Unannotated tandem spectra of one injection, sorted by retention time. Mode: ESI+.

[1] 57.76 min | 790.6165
[184.0108,100] [184.9818,32] [186.0634,11]
[605.6613,7] [747.5839,8]

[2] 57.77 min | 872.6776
[185.8242,55] [279.2043,74] [328.0976,40]
[354.8682,100] [382.0981,45] [495.4407,50]
[605.4579,36] [611.3917,40] [687.7789,56]
[720.9429,57] [732.0557,54] [789.4520,40]
[812.3989,40] [843.4963,96]

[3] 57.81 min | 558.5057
[106.8673,13] [144.1000,15] [348.8706,19]
[362.7142,15] [374.4078,18] [392.1963,24]
[423.4289,14] [452.6853,18] [504.1909,27]
[515.0555,13] [523.9027,50] [531.6823,26]
[556.5524,23] [558.4990,100]

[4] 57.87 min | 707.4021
[321.9858,32] [333.3307,28] [351.3257,100]
[565.4235,5] [688.9218,4] [690.2913,60]

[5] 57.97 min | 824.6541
[184.0089,12] [632.7330,5] [644.7299,100]
[646.7220,7] [662.7305,49]

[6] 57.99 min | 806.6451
[184.0730,40] [250.2524,11] [252.2681,16]
[262.2527,61] [264.2681,100] [280.2629,6]
[282.2786,10] [626.5861,14] [628.6017,7]

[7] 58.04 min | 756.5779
[367.4178,6] [392.3286,6] [487.2292,5]
[490.2256,6] [613.5073,9] [614.6502,39]
[615.5657,100] [657.6108,9] [697.5792,40]
[737.6536,8] [738.6229,11]

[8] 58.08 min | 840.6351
[183.9887,100] [185.0418,6] [655.5344,7]

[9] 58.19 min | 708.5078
[495.2648,27] [496.2680,53] [551.3273,32]
[552.3307,100] [607.3892,13] [608.3928,77]
[664.4561,22]

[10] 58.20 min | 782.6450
[124.9993,5] [184.0728,100] [262.2527,15]
[263.2556,13]

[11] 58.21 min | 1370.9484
[318.0167,38] [385.2776,38] [499.2654,29]
[722.5630,32] [749.7683,70] [957.5612,29]
[1058.6194,46] [1093.0861,42] [1219.9109,76]
[1245.6497,51] [1285.1779,54] [1306.3365,60]
[1325.4963,35] [1353.9351,100]

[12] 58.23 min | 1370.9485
[474.2286,40] [587.2987,58] [607.4103,72]
[700.5092,51] [702.1445,49] [719.8394,56]
[986.7581,55] [1045.9355,100] [1075.0846,95]
[1162.3781,89] [1211.9270,48] [1219.5378,42]
[1280.4027,46] [1321.3851,60]

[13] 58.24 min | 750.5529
[364.1948,4] [606.6182,22] [607.5406,37]
[608.5583,100] [609.5271,69] [663.4611,4]
[707.5511,6]

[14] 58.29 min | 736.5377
[184.0404,77] [185.0594,24] [186.0467,18]
[266.2539,26] [269.1229,12] [292.2457,14]
[294.3409,12] [295.2446,11] [539.5499,10]
[586.3667,12] [595.7545,20] [646.6523,11]
[663.5231,100] [673.5869,10]

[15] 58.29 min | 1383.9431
[739.1893,53] [855.1090,53] [1080.1250,46]
[1082.1735,53] [1106.9043,44] [1271.9266,52]
[1296.9365,49] [1304.8220,98] [1317.9126,63]
[1350.6246,56] [1365.9091,72] [1368.7177,46]
[1378.6997,47] [1382.0774,100]

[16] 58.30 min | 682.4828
[181.0726,53] [187.0745,43] [200.2180,47]
[240.1595,49] [283.1968,45] [285.2061,46]
[341.3342,74] [349.3129,72] [397.2424,100]
[507.3951,57] [510.8077,56] [628.4906,54]
[638.5162,43] [658.0840,42]

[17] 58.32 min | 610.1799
[149.0446,17] [221.0839,31] [239.0945,13]
[266.9984,5] [281.0508,16] [285.0091,29]
[299.0612,19] [344.9758,5] [355.0694,100]
[400.9840,12] [415.0358,9] [418.9947,6]

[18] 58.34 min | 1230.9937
[426.4421,39] [498.6672,39] [523.9274,47]
[604.5649,61] [627.5198,54] [840.8013,45]
[920.9315,43] [960.1744,43] [978.4740,35]
[1042.0013,34] [1102.9904,51] [1114.7933,42]
[1194.0018,100] [1213.1708,39]

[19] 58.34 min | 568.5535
[238.0457,7] [239.9643,10] [258.1133,5]
[512.5035,5] [548.6757,7] [550.6869,100]
[565.4173,5]

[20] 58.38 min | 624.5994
[149.9263,46] [179.9433,53] [309.0040,42]
[330.9496,49] [351.3086,40] [360.8701,42]
[393.0378,60] [426.8734,76] [452.4491,41]
[470.1628,83] [525.6640,54] [561.7592,72]
[606.7814,95] [607.4853,100]

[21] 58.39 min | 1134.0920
[266.1990,26] [392.4007,22] [485.4917,28]
[507.3014,34] [587.8450,44] [604.5900,48]
[605.6146,65] [606.6899,94] [855.3983,26]
[929.7664,36] [930.7747,100] [944.8301,29]
[966.0078,26] [975.9791,24]

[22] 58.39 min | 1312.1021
[308.1951,45] [561.0524,43] [580.5562,56]
[711.3950,46] [879.0215,47] [1002.8435,73]
[1014.4060,54] [1025.7670,46] [1067.0342,43]
[1185.9918,67] [1231.4069,100] [1233.0276,60]
[1291.4541,66] [1296.1322,45]

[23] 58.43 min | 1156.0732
[499.3891,27] [505.4103,25] [521.3043,32]
[544.1079,20] [588.5984,83] [589.5643,100]
[590.7028,48] [653.8071,30] [992.6014,27]
[994.7782,66] [1067.9413,32] [1093.3422,22]
[1138.1049,80] [1138.9741,41]

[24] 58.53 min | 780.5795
[387.3310,13] [388.3127,29] [389.2811,23]
[390.2834,100] [391.2512,35] [392.2502,61]
[393.2717,96] [394.3018,54] [600.6483,94]
[602.7046,14] [618.6201,91] [639.5795,54]
[721.2300,7] [762.5497,76]

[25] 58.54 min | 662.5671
[390.0487,5] [551.3115,13] [588.6374,5]
[607.3986,100] [645.7697,12]

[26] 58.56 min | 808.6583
[184.0728,100] [185.0761,16] [186.0776,9]
[264.2677,20]

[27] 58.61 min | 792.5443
[262.1718,15] [263.2273,11] [264.1858,15]
[265.1491,14] [266.1589,4] [600.5624,4]
[610.5906,16] [611.6026,25] [612.5802,100]
[613.6180,5] [614.6149,12] [629.5898,9]
[630.6028,35]

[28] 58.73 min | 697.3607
[305.2305,18] [311.2411,15] [323.2975,100]
[339.9133,28] [599.4575,4] [680.2031,79]

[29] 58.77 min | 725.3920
[217.9672,16] [261.7435,16] [306.2116,14]
[314.3259,12] [335.1947,12] [423.2177,11]
[465.2755,11] [483.3305,48] [546.6085,13]
[563.6418,31] [605.5626,12] [627.5724,100]
[628.7758,11] [671.8597,15]

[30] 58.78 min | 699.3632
[305.2703,8] [323.3099,46] [324.3637,22]
[325.3630,24] [339.9625,7] [340.9638,9]
[341.9803,10] [387.1904,7] [681.2715,12]
[682.3210,100] [682.9216,5]

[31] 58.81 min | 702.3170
[313.2826,5] [339.3046,17] [364.2484,100]
[389.3151,5] [390.2831,43] [392.2921,9]
[683.7247,8] [684.5558,20] [685.4655,4]

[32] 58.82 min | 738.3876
[264.2291,20] [400.1411,19] [546.4006,8]
[558.5493,25] [576.6268,15] [597.5490,19]
[613.6599,11] [614.7306,15] [640.5869,8]
[678.5879,8] [695.5035,100] [703.6772,8]
[720.4425,19] [721.5320,25]

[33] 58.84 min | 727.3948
[298.8216,36] [412.2489,30] [484.5130,33]
[547.5759,35] [548.3024,28] [555.5338,26]
[603.8632,50] [612.3727,32] [628.8206,89]
[629.6998,100] [669.4648,61] [683.7594,42]
[709.4099,72] [721.8994,33]

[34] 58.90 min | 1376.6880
[599.6735,27] [680.2884,21] [734.6273,28]
[752.5214,24] [754.4733,60] [793.7455,30]
[805.8600,24] [921.5321,48] [932.4730,19]
[1135.9025,52] [1224.9827,21] [1345.2177,58]
[1357.5897,100] [1358.8408,42]

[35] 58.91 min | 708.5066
[495.2644,58] [551.3275,100] [607.3896,67]
[663.4523,16]

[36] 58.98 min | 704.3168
[321.2098,6] [335.9520,8] [340.3850,7]
[365.3676,11] [366.3953,10] [390.1284,6]
[392.3123,100] [563.5471,34] [574.6139,12]
[600.6310,5] [644.9579,5] [669.6992,5]
[685.7134,34] [686.5336,22]

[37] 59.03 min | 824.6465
[184.0351,2] [359.8085,1] [532.2518,1]
[662.6997,1] [679.6399,1] [749.9191,1]
[764.7534,1] [765.6106,5] [781.6647,2]
[824.6470,100]

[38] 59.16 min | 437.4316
[345.3376,4] [363.3423,14] [365.3474,4]
[383.3677,100]

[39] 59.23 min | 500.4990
[135.0457,69] [262.2258,54] [283.1978,84]
[285.7118,37] [289.3010,49] [330.8402,39]
[354.1240,36] [356.2232,41] [379.7473,79]
[411.3268,69] [426.3999,60] [455.5355,73]
[463.4631,100] [482.2980,57]

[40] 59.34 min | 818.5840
[266.1593,8] [371.2782,30] [385.2570,7]
[430.3596,6] [504.2678,20] [507.4901,7]
[534.3517,8] [550.4019,15] [638.6595,6]
[677.6013,31] [695.6285,15] [761.5713,7]
[775.5771,100] [800.4862,19]

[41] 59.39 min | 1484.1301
[389.3947,24] [392.3325,36] [639.9161,11]
[704.7318,22] [780.7046,100] [857.5396,20]
[954.7283,14] [1031.2744,11] [1110.7864,11]
[1338.0844,11] [1361.9004,18] [1425.0247,37]
[1440.9528,16] [1450.2917,11]

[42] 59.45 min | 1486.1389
[389.2887,15] [390.3024,10] [392.2410,41]
[393.2647,23] [640.6913,10] [704.6061,8]
[705.6394,17] [706.5854,11] [780.6108,52]
[781.6406,100] [782.6857,60] [956.9791,12]
[1031.8920,8] [1032.9437,10]

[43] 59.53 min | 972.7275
[324.7160,100] [358.2187,56] [362.1316,54]
[614.4993,40] [683.5345,43] [720.3885,35]
[802.7023,37] [806.2549,52] [822.7783,45]
[913.0712,40] [914.7411,40] [947.4131,44]
[954.0012,89] [955.0653,46]

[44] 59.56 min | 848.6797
[177.9321,21] [184.0860,100] [261.7274,17]
[401.1841,42] [461.5086,21] [508.7769,70]
[552.5790,36] [641.3519,25] [668.7830,23]
[669.8777,28] [725.5098,39] [778.6785,37]
[830.4907,71] [831.5193,53]

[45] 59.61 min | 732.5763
[183.9841,27] [337.0132,6] [364.1839,67]
[365.2682,100] [366.2534,42] [367.2715,22]
[368.3129,23] [369.3380,17] [392.3993,22]
[393.3212,14] [394.3617,10] [713.5883,21]
[714.5750,49] [732.5828,19]

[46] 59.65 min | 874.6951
[173.9064,3] [436.2821,2] [490.3515,2]
[558.3999,2] [573.6689,2] [634.7362,2]
[689.7963,15] [727.7765,2] [787.4902,6]
[814.4595,10] [815.5964,6] [831.2699,4]
[856.5587,3] [874.6897,100]

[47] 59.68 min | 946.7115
[312.1765,21] [604.6038,20] [622.5685,10]
[761.6056,5] [784.5839,6] [928.7531,100]

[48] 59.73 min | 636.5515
[289.2420,7] [313.1690,27] [363.2806,22]
[581.2381,17] [601.5106,39] [618.6182,11]
[619.6067,100]

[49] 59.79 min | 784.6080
[146.9812,14] [184.0727,100] [185.0770,4]
[359.3135,4] [601.5107,5] [643.5925,10]

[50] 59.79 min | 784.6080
[184.0278,42] [460.1595,13] [488.4453,13]
[579.4545,19] [590.5799,15] [604.6545,56]
[622.7133,100] [642.2396,29] [643.6573,70]
[661.4087,38] [686.7534,26] [725.5571,21]
[741.5695,13] [766.4084,17]

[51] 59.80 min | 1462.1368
[339.3389,12] [392.1837,48] [393.3394,23]
[394.3732,8] [589.6303,20] [590.7063,17]
[591.6544,14] [713.6985,10] [730.0140,8]
[730.6458,75] [731.6366,100] [732.6068,68]
[981.9097,29] [982.8943,34]

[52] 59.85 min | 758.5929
[184.0727,100] [293.3025,5] [367.3195,17]
[368.3229,33] [369.3255,18] [391.2777,6]

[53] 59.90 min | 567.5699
[281.3285,34] [282.2968,100] [283.2596,59]
[284.3390,14] [299.3039,11] [300.3210,32]
[309.3116,42] [311.3247,63] [312.3525,11]
[328.2849,27] [549.6769,31]

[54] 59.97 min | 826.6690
[184.0629,15] [212.7630,4] [380.0986,6]
[684.6886,5] [685.7028,100] [703.5065,5]
[708.9543,6] [766.7823,6] [783.5662,45]
[784.4396,7] [792.4962,5] [808.8062,6]

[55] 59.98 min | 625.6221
[143.0811,14] [225.2785,10] [267.2787,27]
[321.3051,11] [339.3724,100] [341.3878,32]
[405.2366,11] [513.4111,10] [565.5344,20]
[566.6341,13] [567.6843,61] [589.7475,21]
[607.5975,16] [608.7143,14]

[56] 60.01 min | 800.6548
[451.4516,48] [489.8797,48] [516.8606,45]
[568.0688,99] [614.1970,53] [660.5040,44]
[661.3927,46] [663.4861,52] [725.1047,92]
[763.8999,100] [774.5701,44] [782.7609,100]
[796.5767,47] [798.8669,53]

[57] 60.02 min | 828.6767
[183.9923,14] [414.4526,6] [648.6849,4]
[685.5688,14] [686.7740,8] [687.6163,41]
[705.6599,8] [769.6792,19] [785.5857,77]
[810.7075,100]

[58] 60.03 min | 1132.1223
[497.4381,26] [498.3542,40] [499.3648,51]
[503.4473,45] [547.5785,34] [681.9160,28]
[957.5782,100] [976.8929,40] [1002.9703,33]
[1022.5237,28] [1080.0839,29] [1085.3391,27]
[1088.5983,27] [1113.8849,48]

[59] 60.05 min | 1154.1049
[522.4545,15] [555.1367,16] [565.6833,16]
[578.8828,16] [587.7042,67] [588.6849,100]
[589.6899,74] [766.6028,13] [1023.8965,16]
[1058.2316,13] [1097.8839,20] [1127.3562,14]
[1135.8693,67] [1154.1150,74]

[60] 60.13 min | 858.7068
[120.9645,6] [184.0724,8] [207.9975,28]
[252.2679,15] [264.2679,100] [356.3540,5]
[368.8024,4] [590.5936,11] [597.5225,4]
[602.5861,44] [604.6072,6] [620.5952,13]
[673.5165,7] [687.4963,4]

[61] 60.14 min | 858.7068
[620.7656,15] [673.5841,15] [782.6802,100]
[800.7123,12]

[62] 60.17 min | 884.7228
[252.2678,16] [254.9810,5] [264.2679,100]
[282.2760,10] [357.9600,5] [403.0861,6]
[421.2208,5] [603.5678,5] [616.6038,10]
[620.5618,6] [628.6020,45] [646.6119,10]
[745.1166,6] [853.6891,5]

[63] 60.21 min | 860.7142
[435.5026,8] [442.3436,6] [503.5284,6]
[566.9357,5] [622.8137,12] [653.2609,10]
[655.6584,5] [675.5145,11] [784.7417,75]
[796.7655,6] [822.8453,15] [835.0989,7]
[842.8456,22] [860.7086,100]

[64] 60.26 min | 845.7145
[184.0727,100] [185.0764,28] [186.0771,18]

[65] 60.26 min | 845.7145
[184.0997,100] [185.0649,21] [466.3438,22]
[476.2149,27] [487.4070,19] [507.4815,22]
[512.6899,21] [666.6382,22] [743.5225,25]
[756.7604,31] [771.6713,20] [782.6011,19]
[826.7137,23] [827.8164,41]

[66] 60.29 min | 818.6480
[184.0142,100] [185.0825,22] [186.0381,6]

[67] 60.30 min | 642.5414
[240.2294,21] [262.2591,28] [340.1949,5]
[363.8050,5] [385.3484,27] [466.4274,5]
[480.7515,7] [494.4719,5] [579.6456,74]
[596.6163,11] [597.7056,68] [606.6206,6]
[624.6081,100] [625.4965,42]

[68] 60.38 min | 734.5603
[184.0561,98] [591.6898,13] [592.6644,32]
[593.6309,100]

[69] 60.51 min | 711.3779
[319.2936,20] [337.3204,100] [339.9785,21]
[591.6265,5] [613.6996,5] [665.5065,10]
[666.4780,15] [694.2651,68]

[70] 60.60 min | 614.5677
[238.2524,2] [250.2519,25] [262.2522,47]
[264.2680,9] [268.2623,3] [280.2621,7]
[614.5641,100]

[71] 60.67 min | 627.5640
[213.1633,5] [227.1618,7] [269.1882,20]
[283.2162,7] [293.1884,33] [297.2845,8]
[311.2097,100] [313.3185,10] [315.1693,5]
[341.2946,97] [371.2605,6] [385.2479,33]
[387.2743,18] [609.5497,79]

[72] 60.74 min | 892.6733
[183.9452,100] [606.5039,9] [709.3575,5]
[832.5886,13] [833.5721,17] [874.7236,8]
[892.6758,15]

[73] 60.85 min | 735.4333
[184.0025,30] [185.0109,8] [321.9510,23]
[323.0117,6] [361.3467,11] [362.3463,32]
[379.3044,40] [380.3587,100] [691.6254,5]
[718.6335,17] [719.4905,39]

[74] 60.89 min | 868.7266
[183.9702,15] [630.6157,16] [648.6061,10]
[792.6248,100] [810.6823,61]

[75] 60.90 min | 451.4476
[377.3836,12] [379.3854,4] [397.3950,100]

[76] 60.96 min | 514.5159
[136.1012,22] [226.0329,27] [241.7799,21]
[247.2042,28] [290.1197,21] [330.2837,24]
[340.2793,30] [353.6914,23] [360.2776,27]
[377.8558,36] [390.0191,25] [475.3395,44]
[496.4441,100] [497.8344,20]

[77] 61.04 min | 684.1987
[149.0445,37] [167.0550,8] [221.0837,43]
[225.0424,33] [239.0942,17] [281.0504,14]
[285.0089,26] [299.0609,17] [341.0168,70]
[355.0691,57] [359.0276,100] [400.9839,12]
[418.9941,7] [429.0878,27]

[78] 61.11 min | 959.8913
[326.2356,41] [347.2287,36] [578.2893,38]
[652.7255,100] [771.5413,45] [781.2606,38]
[795.7721,41] [803.7904,36] [816.9569,71]
[829.9244,40] [874.5685,49] [899.7537,36]
[941.9436,67] [942.6078,39]

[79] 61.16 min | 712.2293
[294.3270,100] [373.1309,45] [425.6896,36]
[493.8588,43] [559.5480,32] [581.7034,46]
[588.8005,67] [600.4497,37] [633.4330,31]
[639.6940,81] [650.7489,29] [667.6298,68]
[668.6676,36] [672.8811,50]

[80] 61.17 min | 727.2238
[254.7422,89] [264.9031,57] [296.0709,59]
[349.3007,52] [351.9685,52] [451.3170,69]
[472.6678,48] [522.1039,100] [546.6926,55]
[629.8721,58] [654.7212,47] [663.7885,57]
[668.6047,46] [680.9929,42]

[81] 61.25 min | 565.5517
[155.0889,23] [225.2709,8] [253.2228,6]
[281.2702,100] [282.2671,7] [299.3166,26]
[309.2991,31] [310.2692,26] [325.3012,19]
[327.3526,33] [493.5325,9] [509.2545,11]
[547.3679,20] [549.4278,6]

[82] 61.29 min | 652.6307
[142.9721,14] [155.0790,14] [199.1042,12]
[237.1047,11] [267.2856,18] [294.2242,12]
[312.1802,12] [341.2748,93] [342.3404,100]
[343.2903,22] [368.3526,24] [579.4897,11]
[594.9406,14] [634.7189,47]

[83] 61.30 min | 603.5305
[135.0617,6] [149.0456,12] [151.1108,7]
[247.1358,21] [264.2384,36] [265.1948,100]
[266.2104,17] [321.3098,27] [339.2464,23]
[511.5563,11] [529.5353,34] [530.5233,9]
[547.5500,11] [585.5859,25]

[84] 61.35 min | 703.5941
[97.1009,7] [108.8518,6] [124.9982,6]
[131.8701,6] [184.0731,100] [199.8012,5]
[313.2733,6] [339.2821,6] [340.2927,9]
[553.9557,6] [581.2137,6] [655.4495,8]
[656.1847,5] [685.4697,12]

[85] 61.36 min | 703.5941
[184.0299,11] [339.3169,4] [340.3379,7]
[364.2437,10] [365.3119,26] [390.2928,8]
[391.2261,17] [531.4025,4] [605.5888,4]
[618.6024,3] [645.7401,4] [685.4925,44]
[686.5332,20] [703.6028,100]

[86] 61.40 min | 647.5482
[190.2113,12] [203.2300,9] [269.2660,14]
[270.2422,19] [271.3188,13] [287.1952,47]
[288.2770,58] [289.2390,24] [341.3621,26]
[342.2706,37] [343.4119,37] [362.4446,11]
[555.4007,13] [629.5532,100]

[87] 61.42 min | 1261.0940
[588.1615,35] [615.9481,40] [626.5598,40]
[634.6700,100] [635.4454,28] [656.6934,35]
[673.5295,28] [837.1293,30] [876.8296,35]
[985.9365,50] [1190.3490,44] [1211.0720,54]
[1242.9302,77] [1254.4189,48]

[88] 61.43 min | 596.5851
[310.2795,6] [312.3126,6] [313.3722,7]
[339.3368,11] [390.1575,5] [452.3305,6]
[524.5591,5] [533.6068,7] [536.1173,5]
[552.1917,7] [568.9817,4] [570.4288,6]
[578.5660,60] [596.5843,100]

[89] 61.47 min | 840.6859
[120.9657,11] [184.0723,100] [224.9692,9]
[436.4152,10] [488.0070,10] [616.7436,8]
[655.5533,11] [684.6367,7] [766.2743,10]

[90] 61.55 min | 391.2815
[135.0402,53] [142.1653,46] [149.0336,70]
[209.8220,35] [223.0403,42] [235.0940,52]
[266.8374,31] [279.1924,80] [293.1859,49]
[301.8402,47] [313.3136,100] [317.3828,49]
[350.3595,52] [383.3915,44]

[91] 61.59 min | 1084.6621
[476.2634,7] [480.8115,6] [651.5735,5]
[998.6398,4] [1011.5747,21] [1038.5039,5]
[1066.7749,19] [1067.7212,100] [1068.6188,9]

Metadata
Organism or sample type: Mus musculus
Acquired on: LTQ Orbitrap Velos
Treatment: wild-type West Nile virus
Strain: C57BL/6J
Time: 6 days
Extract: MPLEx chloroform/methanol, lipid phase
Material: brain cortex
Method: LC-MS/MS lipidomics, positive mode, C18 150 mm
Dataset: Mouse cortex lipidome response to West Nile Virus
